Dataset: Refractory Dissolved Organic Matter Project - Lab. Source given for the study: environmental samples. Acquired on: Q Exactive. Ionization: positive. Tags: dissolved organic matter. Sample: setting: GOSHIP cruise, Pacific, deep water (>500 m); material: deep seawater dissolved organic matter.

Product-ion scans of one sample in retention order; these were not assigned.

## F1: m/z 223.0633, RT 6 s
223.0614 / 100; 177.0899 / 19; 195.0643 / 14; 163.0746 / 12; 177.0541 / 11; 167.0695 / 10; 177.1268 / 8; 135.1167 / 6; 76.0498 / 6; 119.8860 / 6; 173.0206 / 6; 100.1203 / 6; 60.9190 / 5

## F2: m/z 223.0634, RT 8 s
223.0619 / 100; 207.0329 / 14; 177.0912 / 13; 163.0752 / 13; 163.0387 / 11; 177.0542 / 10; 58.0645 / 7; 66.9920 / 7; 79.0261 / 7; 195.2174 / 7; 167.0666 / 6; 134.0333 / 6

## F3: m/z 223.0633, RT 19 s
223.0616 / 100; 177.0539 / 18; 205.0852 / 17; 163.0759 / 17; 149.0958 / 17; 177.0907 / 16; 160.0094 / 9; 163.0383 / 9; 140.1495 / 9; 174.1936 / 9; 86.0348 / 8; 162.9419 / 8; 153.0904 / 8; 199.2228 / 8; 62.0390 / 8; 100.0688 / 8; 167.0696 / 8

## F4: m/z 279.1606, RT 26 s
149.0227 / 100; 261.1118 / 27; 219.1014 / 25; 279.1611 / 19; 261.1481 / 18; 261.0753 / 18; 261.9149 / 17; 136.9089 / 16; 233.0794 / 15; 77.1078 / 13

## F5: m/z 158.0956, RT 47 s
158.0958 / 100; 125.0020 / 21; 97.0070 / 4; 106.9914 / 3; 148.0181 / 1; 130.0073 / 1

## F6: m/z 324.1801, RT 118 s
307.1279 / 100; 324.1798 / 72; 279.1326 / 50; 308.1107 / 36; 307.0924 / 34; 289.1166 / 22; 280.1162 / 20; 279.0980 / 20; 265.1172 / 16; 262.1069 / 15; 261.1233 / 14; 237.1099 / 11; 180.1006 / 11; 293.1112 / 10; 251.1020 / 10; 246.1110 / 10; 290.1019 / 9; 123.0788 / 9; 263.1379 / 8; 236.1257 / 7; 266.1006 / 7; 220.0951 / 7; 264.1215 / 7; 307.1659 / 7; 234.1113 / 7; 208.0957 / 7; 297.1113 / 7; 238.1052 / 7

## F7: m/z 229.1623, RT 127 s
229.1624 / 100; 114.0909 / 12; 115.0942 / 12; 116.0784 / 3; 156.8864 / 2

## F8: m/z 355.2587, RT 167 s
355.2625 / 100; 242.1745 / 71; 114.0909 / 17; 259.2009 / 6; 146.1172 / 4

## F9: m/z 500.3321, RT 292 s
242.1716 / 100; 210.1467 / 76; 355.2585 / 62; 62.9322 / 40; 343.7565 / 40; 199.8009 / 34; 140.9904 / 34; 89.9431 / 34; 257.7559 / 34; 182.8340 / 33; 355.0216 / 33; 98.8859 / 32; 245.9537 / 31; 51.0473 / 30

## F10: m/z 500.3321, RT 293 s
341.2431 / 100; 242.1735 / 83; 114.0908 / 64; 210.1480 / 58; 228.1590 / 58; 356.2522 / 36; 77.0700 / 36; 312.0071 / 33; 310.0250 / 33; 59.0427 / 32; 276.1632 / 32; 245.8379 / 31; 91.0777 / 31; 179.1627 / 30; 57.0541 / 29; 53.9638 / 29; 63.0090 / 29; 68.9132 / 29

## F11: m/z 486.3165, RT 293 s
355.2576 / 100; 114.0907 / 99; 242.1740 / 84; 259.2022 / 63; 373.2758 / 35; 469.3339 / 32; 228.1586 / 31; 372.2845 / 29; 331.2177 / 29; 468.3511 / 27; 146.1165 / 21; 331.1799 / 18; 481.4193 / 16; 417.2117 / 15; 458.9685 / 15; 99.8568 / 15; 476.2979 / 15; 461.3712 / 15; 472.0923 / 14; 262.7731 / 14; 106.8617 / 14; 175.0117 / 14; 435.8451 / 13; 104.0525 / 13; 54.0391 / 12

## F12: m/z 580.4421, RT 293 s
580.4417 / 100; 114.0909 / 1; 209.1643 / 1; 468.3447 / 1
